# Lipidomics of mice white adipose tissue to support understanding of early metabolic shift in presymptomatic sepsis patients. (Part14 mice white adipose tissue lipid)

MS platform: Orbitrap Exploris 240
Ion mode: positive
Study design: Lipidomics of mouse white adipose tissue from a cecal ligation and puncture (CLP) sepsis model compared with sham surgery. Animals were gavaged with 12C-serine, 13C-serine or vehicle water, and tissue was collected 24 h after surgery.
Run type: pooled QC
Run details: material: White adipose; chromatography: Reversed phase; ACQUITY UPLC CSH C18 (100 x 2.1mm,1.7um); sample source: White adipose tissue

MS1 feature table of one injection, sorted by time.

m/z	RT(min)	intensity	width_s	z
741.551	6.39	6.7e5	6	-
934.128	6.39	6.3e5	5	1
682.476	6.39	6.1e5	4	-
919.152	6.39	6.0e5	5	-
858.130	6.40	1.1e6	14	1
843.152	6.40	1.1e6	10	1
622.504	6.40	9.7e5	5	1
877.161	6.40	7.8e5	6	-
768.553	6.41	2.6e6	7	1
730.208	6.41	2.1e6	5	1
726.531	6.41	1.9e6	6	1
841.153	6.41	1.4e6	12	-
911.218	6.41	9.1e5	15	-
1042.278	6.41	7.8e5	9	-
450.431	6.41	7.4e5	6	1
986.216	6.42	3.9e6	12	1
508.473	6.42	1.5e6	6	1
1043.278	6.42	8.5e5	9	-
851.335	6.42	7.6e5	3	-
1014.247	6.44	1.2e6	7	1
526.483	6.44	9.6e5	6	1
648.254	6.45	1.2e6	6	1
910.219	6.45	1.2e6	11	-
646.505	6.45	8.1e5	8	1
702.569	6.45	7.3e5	5	-
714.507	6.47	1.3e6	8	-
620.465	6.47	8.9e5	8	-
631.214	6.47	7.7e5	7	-
654.247	6.48	2.8e6	6	1
647.145	6.48	6.8e5	5	1
522.151	6.49	1.9e6	6	1
788.233	6.49	1.4e6	5	-
789.233	6.49	1.2e6	5	1
819.279	6.50	9.0e5	16	-
521.137	6.50	8.8e5	10	-
743.174	6.50	8.7e5	7	-
804.264	6.50	6.3e5	12	-
765.194	6.50	5.7e5	7	-
1062.214	6.51	5.7e5	5	1
892.257	6.52	3.8e6	6	1
